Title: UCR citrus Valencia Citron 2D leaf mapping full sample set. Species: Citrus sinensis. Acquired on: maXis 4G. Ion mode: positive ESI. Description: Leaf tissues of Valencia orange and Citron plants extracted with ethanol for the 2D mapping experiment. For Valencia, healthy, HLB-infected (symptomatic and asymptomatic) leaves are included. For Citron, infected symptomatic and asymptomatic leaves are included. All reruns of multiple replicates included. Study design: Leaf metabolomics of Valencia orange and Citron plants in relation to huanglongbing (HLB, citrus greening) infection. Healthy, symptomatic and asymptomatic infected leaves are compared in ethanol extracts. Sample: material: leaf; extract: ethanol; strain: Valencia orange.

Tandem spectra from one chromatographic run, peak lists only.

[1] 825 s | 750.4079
271.070[5],333.068[5],351.067[4],471.144[6],487.177[4],693.341[8],696.360[5],709.381[100],710.380[56],711.379[44],712.374[16]

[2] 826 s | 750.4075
219.098[5],237.113[5],265.104[5],273.064[4],471.149[4],488.200[4],693.328[10],695.380[4],709.377[100],710.390[45],711.374[38],712.379[21],748.489[4],748.531[5],750.408[5]

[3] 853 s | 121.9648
114.977[3],121.964[100]

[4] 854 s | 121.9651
121.075[8],121.631[4],121.964[100],122.068[4]

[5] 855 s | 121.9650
95.057[2],121.964[100]

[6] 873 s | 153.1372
121.056[6],153.138[100]

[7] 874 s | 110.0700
97.007[9],97.996[7],100.948[9],110.069[100]

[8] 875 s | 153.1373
110.075[3],153.137[100]

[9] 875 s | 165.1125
107.057[6],124.088[6],125.080[29],133.960[5],138.083[5],140.971[7],148.083[13],148.106[13],149.061[7],165.110[100]

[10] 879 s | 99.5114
78.997[8],79.998[5],88.003[84],89.001[40],92.948[8],93.999[5],97.009[100],98.006[60]

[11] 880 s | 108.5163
80.928[6],82.928[7],84.994[7],85.050[6],86.005[7],87.002[7],87.049[6],89.929[7],96.012[9],97.008[27],98.013[100],98.944[11],106.014[4]

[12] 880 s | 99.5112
78.997[8],79.995[7],88.003[40],89.001[12],97.008[100],98.006[19]

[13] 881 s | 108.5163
77.996[17],78.993[12],80.930[8],85.054[18],86.006[38],87.003[100],89.014[12],96.009[36],97.008[15],97.952[11],98.010[59],99.931[8],100.022[7],106.012[36]

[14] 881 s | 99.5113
80.000[5],87.003[10],88.002[50],89.002[16],92.947[7],96.008[17],97.008[100],98.006[38]

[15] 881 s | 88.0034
77.497[30],82.501[25],86.006[83],86.503[100]

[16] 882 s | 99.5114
77.998[23],78.997[9],87.003[88],88.003[52],88.023[24],89.001[24],91.008[5],96.008[81],97.009[100],97.075[5],98.006[23]

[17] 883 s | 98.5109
77.997[10],87.003[100],88.003[14],90.947[4],96.008[59],97.008[24]

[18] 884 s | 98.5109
77.997[7],82.995[7],86.004[7],87.003[100],88.003[6],96.008[67],97.009[18]

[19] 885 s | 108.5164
77.999[5],86.005[14],87.003[100],95.011[9],96.008[38],97.008[5],98.014[5],99.948[5],105.014[6]

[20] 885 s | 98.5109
77.998[9],87.003[100],88.004[10],90.948[4],96.009[64],97.010[10]

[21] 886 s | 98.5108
77.998[15],82.994[5],86.007[7],87.003[100],96.008[58],97.011[6]

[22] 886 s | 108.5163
77.002[9],77.999[23],86.005[13],87.003[100],95.006[5],96.010[55],97.026[18],97.105[7],98.012[25],103.059[5],105.013[5],106.033[10]

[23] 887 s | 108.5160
77.997[11],82.001[4],86.004[8],87.003[100],90.946[6],95.008[8],96.008[59],97.026[11],97.949[5],105.013[6]

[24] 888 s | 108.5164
77.000[7],77.999[10],86.004[8],87.003[100],88.022[7],89.989[5],90.942[5],95.010[13],96.008[88],96.031[8],97.025[11],98.010[6],105.015[8],106.033[19]

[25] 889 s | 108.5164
78.000[18],86.005[10],87.002[100],88.022[12],95.009[4],96.008[52],96.997[5],97.026[24],105.013[12],106.033[17]

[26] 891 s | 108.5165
77.999[14],86.005[10],87.003[100],88.024[4],96.008[75],99.946[5],106.033[8]

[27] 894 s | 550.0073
115.958[65],133.968[35],151.977[18],153.987[13],155.976[12],184.956[13],247.931[34],249.895[11],251.971[14],268.911[12],319.929[14],438.837[11],440.250[13],446.691[12],453.942[12],458.718[14],467.744[18],470.978[12],474.222[12],477.435[15],525.996[16],526.490[14],526.993[100],527.491[17],527.534[17],527.978[15],528.495[14],538.502[21]

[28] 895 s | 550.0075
90.946[7],95.009[7],113.962[8],115.957[35],133.970[26],144.979[7],153.040[9],226.992[9],229.918[13],236.969[7],246.922[15],247.930[9],250.920[7],267.945[7],319.937[7],346.783[7],442.488[7],470.989[8],472.061[7],474.775[7],479.434[7],496.465[11],507.289[9],526.989[100],527.492[23],527.972[8],528.461[8],538.498[8]

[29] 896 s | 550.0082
113.964[17],115.959[31],131.979[11],133.970[15],234.957[9],282.882[9],301.027[8],319.936[7],330.955[8],339.932[7],340.760[8],439.068[9],453.951[7],457.138[7],462.329[9],464.897[9],506.968[7],515.479[11],525.990[9],526.990[100],527.498[16],527.999[14],528.532[7],533.993[7],536.986[9],537.021[7],537.066[10],537.490[7]

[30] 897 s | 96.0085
77.998[16],86.005[4],87.004[100],88.007[7],96.008[22]

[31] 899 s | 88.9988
77.935[9],77.997[9],82.996[13],87.004[100]

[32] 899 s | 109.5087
77.997[6],86.002[5],87.003[100],88.003[10],90.948[13],96.009[28],97.009[12],98.010[6],99.011[4],99.948[25],105.014[5]

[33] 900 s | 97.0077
77.998[25],82.995[6],86.006[14],87.003[100],88.004[13],89.001[8],90.949[7],97.008[6]
